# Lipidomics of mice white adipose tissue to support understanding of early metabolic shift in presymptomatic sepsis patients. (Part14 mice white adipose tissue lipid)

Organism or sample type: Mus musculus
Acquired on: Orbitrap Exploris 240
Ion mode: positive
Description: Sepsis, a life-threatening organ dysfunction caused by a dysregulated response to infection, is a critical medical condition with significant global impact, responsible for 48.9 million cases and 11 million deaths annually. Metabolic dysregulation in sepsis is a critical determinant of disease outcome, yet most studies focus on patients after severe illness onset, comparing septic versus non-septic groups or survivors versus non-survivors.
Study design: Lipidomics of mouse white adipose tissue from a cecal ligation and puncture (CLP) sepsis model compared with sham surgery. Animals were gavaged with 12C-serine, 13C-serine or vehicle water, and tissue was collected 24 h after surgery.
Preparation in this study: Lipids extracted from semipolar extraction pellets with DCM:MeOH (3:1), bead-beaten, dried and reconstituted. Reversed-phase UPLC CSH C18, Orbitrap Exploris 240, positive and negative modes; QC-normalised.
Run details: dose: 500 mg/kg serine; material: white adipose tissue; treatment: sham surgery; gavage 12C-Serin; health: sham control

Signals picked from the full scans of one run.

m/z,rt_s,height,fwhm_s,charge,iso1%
1443.592,882,4.7e5,3,-,-
295.957,882,3.4e5,94,-,-
781.579,882,3.0e5,5,-,-
1469.423,882,2.8e5,3,-,-
459.362,882,2.2e5,7,-,-
1412.375,882,2.1e5,16,1,129
704.213,882,1.7e5,24,-,-
926.269,882,1.5e5,23,-,-
724.042,882,1.5e5,6,2,125
1072.303,882,1.5e5,9,-,-
694.520,882,1.4e5,6,-,-
802.692,882,1.3e5,3,-,-
685.204,882,1.3e5,12,-,-
1416.277,883,5.0e5,14,1,138
910.750,883,4.3e5,4,1,57
223.064,883,3.7e5,26,-,-
966.812,883,2.8e5,4,1,76
746.629,883,2.4e5,3,-,-
931.678,883,2.0e5,10,-,-
915.705,883,2.0e5,4,1,73
897.666,883,1.8e5,26,-,-
521.328,883,1.7e5,20,-,-
1387.289,883,1.6e5,3,-,-
520.333,883,1.6e5,45,-,-
765.602,883,1.5e5,3,-,-
935.710,884,1.7e5,3,-,-
609.381,884,1.3e5,5,-,-
1202.409,886,2.8e5,3,1,59
1200.409,886,2.0e5,3,1,113
1415.375,886,2.0e5,19,-,-
966.264,886,3.5e5,3,-,-
967.264,886,3.5e5,3,1,90
996.310,886,2.3e5,3,1,87
670.598,886,1.7e5,5,1,59
807.590,887,1.6e5,5,-,-
862.749,888,6.8e5,5,1,56
867.704,888,5.9e5,5,1,50
846.293,888,3.7e5,4,1,76
930.771,888,3.4e5,5,1,92
786.661,888,3.3e5,4,1,43
705.518,888,3.1e5,4,1,40
1472.337,888,2.5e5,9,1,121
920.825,888,2.3e5,4,1,62
883.679,888,1.8e5,5,1,63
904.757,888,1.7e5,9,1,74
986.838,888,1.6e5,5,1,72
783.532,888,1.5e5,3,-,-
836.733,888,1.5e5,29,-,-
667.691,888,1.5e5,20,-,-
1425.447,888,1.4e5,3,1,93
607.566,888,1.5e6,4,1,47
684.650,888,1.5e6,4,1,40
670.634,888,8.4e5,4,1,51
341.305,888,8.1e5,4,1,22
696.614,888,7.3e5,4,1,46
625.577,888,5.5e5,4,1,32
715.546,888,5.0e5,4,1,53
698.666,888,4.9e5,4,1,51
918.810,888,4.6e5,5,-,-
752.676,888,4.1e5,5,1,65
1288.102,888,3.6e5,3,1,69
709.527,888,3.4e5,3,1,37
738.661,888,2.8e5,4,1,34
701.569,888,2.7e5,5,-,-
935.730,888,2.7e5,4,1,66
968.827,888,2.3e5,5,1,64
732.539,888,2.2e5,4,1,63
724.643,888,2.0e5,4,-,-
777.515,888,1.7e5,3,-,-
951.705,888,1.6e5,5,1,76
904.798,888,1.5e5,11,-,-
940.795,888,1.4e5,5,1,93
1040.246,888,1.3e5,13,1,97
944.827,889,6.0e5,7,1,52
722.629,890,4.3e5,7,1,55
970.843,890,2.6e5,7,1,73
778.691,890,2.4e5,4,1,61
888.765,890,1.2e6,9,1,58
956.827,890,1.7e5,15,-,-
727.585,890,1.6e5,6,-,-
893.720,891,9.9e5,8,1,67
909.695,891,3.4e5,8,1,67
930.815,891,2.0e5,9,1,70
1209.292,892,1.1e6,5,1,66
1304.423,892,8.2e5,3,1,120
1290.419,892,6.2e5,3,1,127
919.736,892,5.9e5,11,1,64
1368.183,892,5.4e5,3,1,135
1425.245,892,4.4e5,4,1,97
1303.418,892,4.1e5,4,-,-
1289.406,892,2.6e5,3,-,-
1424.245,892,2.6e5,5,-,-
1284.325,892,2.5e5,5,1,74
1159.182,892,2.0e5,4,-,-
879.744,892,1.7e5,5,-,-
668.619,892,1.6e5,7,-,-
880.753,892,1.5e5,12,-,-
1311.302,892,1.5e5,4,-,-
853.729,892,1.5e5,6,-,-
1458.231,892,8.5e5,11,-,-
1327.320,892,3.7e5,6,-,-
1160.181,892,2.6e5,3,1,80
1251.235,892,2.6e5,4,1,89
908.790,892,2.5e5,7,1,59
774.567,892,1.9e5,13,-,-
1249.233,892,1.8e5,4,1,112
898.168,892,1.5e5,8,-,-
549.416,892,1.3e5,23,-,-
1459.232,893,1.3e6,11,1,117
802.388,893,2.2e5,3,-,-
935.713,893,2.1e5,8,1,79
565.603,894,1.4e5,3,-,-
782.083,894,1.4e5,41,-,-
1278.332,894,7.3e5,4,1,111
1335.396,894,3.8e5,3,-,-
1334.395,894,2.7e5,3,-,-
890.780,895,1.3e6,5,1,58
895.735,895,7.5e5,5,-,-
1036.341,895,2.5e5,3,1,99
932.826,896,2.3e5,10,1,54
916.796,896,1.3e6,5,1,61
650.645,896,1.0e6,4,1,46
672.627,896,6.3e5,4,1,49
921.751,896,6.2e5,5,1,59
632.634,896,3.5e5,3,1,37
723.734,896,3.4e5,4,1,56
972.858,896,2.7e5,4,1,70
937.724,896,2.4e5,3,1,62
958.842,896,2.3e5,5,1,73
1159.363,896,1.4e5,3,-,-
965.338,897,7.0e5,3,1,78
964.338,897,6.9e5,3,-,-
1416.373,897,1.4e5,13,-,-
738.550,898,1.2e6,22,1,39
1364.279,898,6.4e5,5,1,124
786.701,898,5.0e5,9,1,56
753.546,898,3.9e5,6,1,59
732.617,899,1.2e6,6,1,44
800.716,899,5.9e5,13,1,58
1148.325,899,5.3e5,5,1,61
757.648,899,3.8e5,7,-,-
1415.373,899,2.2e5,13,-,-
1420.166,899,1.8e5,5,1,99
885.693,899,1.7e5,6,1,49
864.764,900,5.9e5,7,-,-
684.614,900,5.7e5,13,1,46
1402.264,900,4.8e5,16,1,65
1146.326,900,4.2e5,5,1,108
740.676,900,2.7e5,11,1,54
705.544,900,1.3e5,10,-,-
726.661,900,1.3e5,15,-,-
1399.267,900,7.4e5,15,1,117
689.569,900,2.4e5,12,1,47
1274.429,900,2.0e5,3,1,99
710.629,901,1.4e6,4,1,48
895.736,901,9.6e5,5,1,51
766.692,901,6.8e5,5,1,53
715.585,901,6.5e5,4,1,44
946.843,901,3.6e5,5,1,70
911.710,901,3.3e5,5,1,54
1446.401,901,2.8e5,5,-,-
731.561,901,2.7e5,4,1,47
907.679,901,1.6e5,5,-,-
886.750,902,4.8e5,5,1,69
942.812,902,4.7e5,5,1,60
891.705,902,3.5e5,5,1,52
752.678,902,2.9e5,4,-,-
736.645,902,1.2e6,5,1,50
741.601,902,6.1e5,5,1,45
792.708,902,5.8e5,5,1,57
921.752,902,5.4e5,5,1,61
912.765,902,4.5e5,4,1,59
968.828,902,3.8e5,4,1,75
917.721,902,3.5e5,4,1,61
778.693,902,2.5e5,5,1,61
1454.329,902,2.1e5,18,1,121
938.731,902,1.3e5,8,-,-
757.576,903,3.0e5,5,1,61
764.674,903,2.7e5,5,1,51
933.694,903,1.8e5,6,1,62
1401.265,904,6.5e5,17,-,-
762.661,904,6.3e5,6,1,53
1398.266,904,5.5e5,15,-,-
767.617,904,2.9e5,6,1,50
818.722,904,2.3e5,7,1,65
783.589,904,1.8e5,5,-,-
796.702,904,1.6e5,7,-,-
1082.383,904,1.3e6,4,1,102
620.707,904,4.8e5,4,1,56
1042.279,904,2.6e5,3,1,77
1040.282,904,2.3e5,3,1,86
643.484,904,1.4e5,28,-,-
890.724,905,1.9e5,6,1,49
838.748,905,1.7e5,5,1,53
839.624,905,1.6e5,31,-,-
1364.434,906,2.8e5,3,1,117
911.657,906,1.4e5,7,-,-
1378.442,906,4.4e5,5,1,121
1377.440,906,2.0e5,4,-,-
1296.350,906,1.9e5,10,1,101
871.732,906,1.4e5,8,-,-
652.661,906,1.3e5,5,-,-
788.677,907,1.3e6,5,1,50
793.632,907,4.9e5,4,1,54
812.654,907,4.2e5,4,1,66
1339.308,907,3.4e5,9,1,100
817.609,907,2.8e5,4,-,-
844.742,907,2.7e5,4,1,60
920.311,907,2.6e5,4,1,81
830.725,907,1.9e5,5,1,57
1251.248,908,4.1e5,7,-,-
809.605,908,3.3e5,5,1,67
868.715,908,1.5e5,5,-,-
1353.347,908,5.1e5,3,1,125
869.720,908,5.0e5,6,1,54
1352.346,908,3.7e5,3,-,-
865.768,908,3.5e5,7,-,-
1357.324,908,2.2e5,7,-,-
920.824,909,2.4e5,10,1,57
885.695,909,1.6e5,5,-,-
1408.415,909,1.5e5,3,1,117
1248.249,910,4.6e5,7,1,110
1252.247,910,2.9e5,7,1,54
1054.297,912,1.6e6,3,1,100
814.692,912,6.7e5,5,1,52
1111.361,912,2.6e5,3,1,99
1110.360,912,2.1e5,4,-,-
856.742,912,1.5e5,5,1,63
819.647,912,3.6e5,5,1,53
835.621,912,3.0e5,5,1,65
757.648,912,2.5e5,7,-,-
870.759,912,2.0e5,5,-,-
1490.317,912,1.3e5,41,1,97
892.793,913,4.9e5,10,1,60
898.753,913,2.1e5,5,-,-
1039.358,914,4.5e5,3,1,89
918.811,914,4.5e5,16,1,59
1038.356,914,4.0e5,4,-,-
948.857,914,2.1e5,7,1,60
990.272,914,1.4e5,3,2,170
590.624,914,1.4e5,3,-,-
974.872,914,1.4e5,5,-,-
1292.384,914,1.0e6,4,1,125
923.766,914,2.3e5,7,-,-
1349.448,914,1.8e5,3,1,84
663.713,914,1.7e5,3,-,-
760.224,914,1.4e5,12,-,-
862.641,914,1.4e5,7,-,-
1467.006,915,4.8e5,5,1,81
670.635,915,2.2e5,3,1,48
936.821,915,1.8e5,7,1,60
896.774,915,1.5e5,11,-,-
840.707,916,5.9e5,8,1,49
675.590,916,3.0e5,4,1,44
776.677,916,1.5e5,5,-,-
842.246,916,8.2e5,3,2,81
841.246,916,3.9e5,3,2,115
916.741,916,2.3e5,4,1,67
861.635,917,2.6e5,8,-,-
845.664,918,3.2e5,7,1,53
1466.492,918,1.5e6,4,-,-
1451.456,918,2.8e5,3,-,-
1438.455,918,2.5e5,4,1,111
906.851,918,2.1e5,9,1,59
759.569,918,1.7e5,9,-,-
1156.402,919,1.0e6,3,1,104
1452.459,919,4.8e5,3,1,114
866.780,919,2.4e5,5,1,69
871.737,919,2.1e5,5,1,61
894.806,919,1.3e5,14,-,-
871.680,920,9.5e5,4,1,56
887.653,920,7.2e5,5,1,67
922.786,920,5.6e5,5,1,72
908.771,920,3.0e5,5,1,71
1213.466,920,1.4e5,3,1,86
949.861,920,1.3e5,5,-,-
897.752,920,3.7e5,6,-,-
1115.299,920,1.5e5,3,1,84
970.843,920,1.5e5,6,1,65
915.784,921,1.4e5,6,-,-
712.645,922,4.3e5,9,1,43
768.709,922,2.5e5,5,1,39
1426.369,922,2.2e5,4,1,115
717.600,922,2.0e5,8,1,50
948.802,922,1.7e6,4,1,74
934.787,922,8.7e5,4,1,67
920.770,922,6.9e5,4,1,69
1027.283,922,1.8e5,3,2,150
875.652,922,1.5e5,7,1,73
854.723,923,2.8e5,5,1,55
910.785,923,1.5e5,5,1,46
859.678,923,1.5e5,4,1,70
738.660,924,2.2e5,7,1,70
942.753,924,2.7e5,5,1,82
994.330,924,2.0e5,4,1,94
964.691,924,1.5e5,4,-,-
947.712,924,1.5e5,5,1,58
963.684,924,1.5e5,3,-,-
764.676,926,1.1e6,4,1,48
769.632,926,5.6e5,5,1,47
820.738,926,4.2e5,5,1,64
785.608,926,3.0e5,4,1,55
806.724,926,2.3e5,4,1,51
764.593,926,2.2e5,3,2,97
1366.403,926,5.5e5,3,1,127
790.692,927,1.6e6,5,1,56
1128.316,927,1.0e6,4,1,105
878.256,927,8.4e5,4,2,172
795.648,927,7.6e5,5,1,53
846.754,927,4.7e5,7,1,64
811.622,927,4.4e5,5,1,51
1184.378,927,1.9e5,4,1,109
832.740,928,2.7e5,6,1,58
1113.375,929,3.0e5,3,1,85
1112.376,929,2.3e5,3,-,-
1469.021,929,1.6e5,5,1,83
821.663,930,1.7e6,5,1,50
872.770,930,1.2e6,7,1,57
858.756,930,6.2e5,5,1,59
623.002,930,3.5e5,3,2,98
837.637,930,1.0e6,5,1,59
648.739,930,4.2e5,4,1,54
1064.792,931,2.6e5,4,2,170
945.775,932,1.7e5,3,-,-
919.759,933,1.1e6,9,-,-
923.710,933,8.8e5,4,1,65
939.684,933,8.0e5,4,1,60
1230.420,933,7.0e5,4,1,114
974.817,933,6.7e5,4,1,66
946.782,933,3.6e5,4,1,62
960.802,933,3.4e5,4,-,-
724.717,933,1.4e5,14,1,69
883.751,934,1.7e5,4,-,-
884.771,934,1.3e6,5,1,62
1178.309,935,1.3e5,5,-,-
961.813,936,4.7e5,6,-,-
481.413,936,3.5e5,4,2,72
332.331,936,1.6e5,31,-,-
778.691,936,2.1e5,8,-,-
709.515,936,1.7e5,17,-,-
748.544,936,1.3e5,9,-,-
1441.423,938,4.5e5,3,1,106
1440.423,938,2.9e5,3,-,-
258.098,938,2.2e5,67,-,-
636.479,938,1.8e5,9,-,-
909.768,938,3.4e5,7,-,-
804.707,938,3.1e5,4,1,50
934.882,938,2.6e5,6,1,59
908.551,938,2.0e5,5,-,-
809.664,938,1.8e5,3,-,-
1035.683,938,1.6e5,4,-,-
571.460,938,1.5e5,12,-,-
744.260,938,1.4e5,19,-,-
778.578,938,1.3e5,8,-,-
805.492,938,1.3e5,11,-,-
964.833,939,6.2e5,4,1,68
935.781,939,6.0e5,5,-,-
978.849,939,4.9e5,4,1,65
1069.349,939,3.1e5,3,1,88
984.684,939,2.8e5,3,-,-
463.130,939,2.7e5,6,-,-
958.672,939,2.5e5,4,1,56
928.809,939,2.5e5,5,-,-
1068.349,939,2.2e5,3,-,-
459.362,939,2.1e5,10,-,-
957.668,939,1.9e5,3,-,-
487.393,939,1.5e5,7,-,-
776.573,939,1.5e5,6,-,-
856.304,939,1.5e5,7,-,-
704.517,939,1.4e5,8,-,-
450.415,939,1.4e5,9,-,-
227.448,939,1.4e5,3,-,-
893.675,939,1.4e5,8,-,-
776.472,939,1.3e5,8,-,-
952.579,939,1.3e5,11,-,-
203.086,940,4.5e5,5,-,-
758.223,940,3.2e5,5,-,-
614.135,940,2.6e5,3,-,-
1258.398,940,2.5e5,3,1,104
1101.306,940,2.3e5,5,2,167
473.377,940,1.9e5,18,-,-
638.656,940,1.8e5,9,-,-
739.887,940,1.6e5,9,-,-
636.980,940,1.5e5,6,-,-
817.943,940,1.4e5,5,-,-
1204.333,940,9.8e5,4,1,61
1202.334,940,8.7e5,4,1,92
830.724,940,7.6e5,5,1,62
972.802,940,5.4e5,3,1,56
908.770,940,5.4e5,5,-,-
920.699,940,2.9e5,3,-,-
986.819,940,2.9e5,4,1,79
774.565,940,1.9e5,16,-,-
748.048,940,1.5e5,5,-,-
782.084,940,1.3e5,12,-,-
949.726,941,6.7e5,4,1,72
965.700,941,6.6e5,4,1,62
1000.834,941,5.5e5,5,1,83
886.786,941,3.7e5,5,-,-
720.537,941,1.9e5,3,-,-
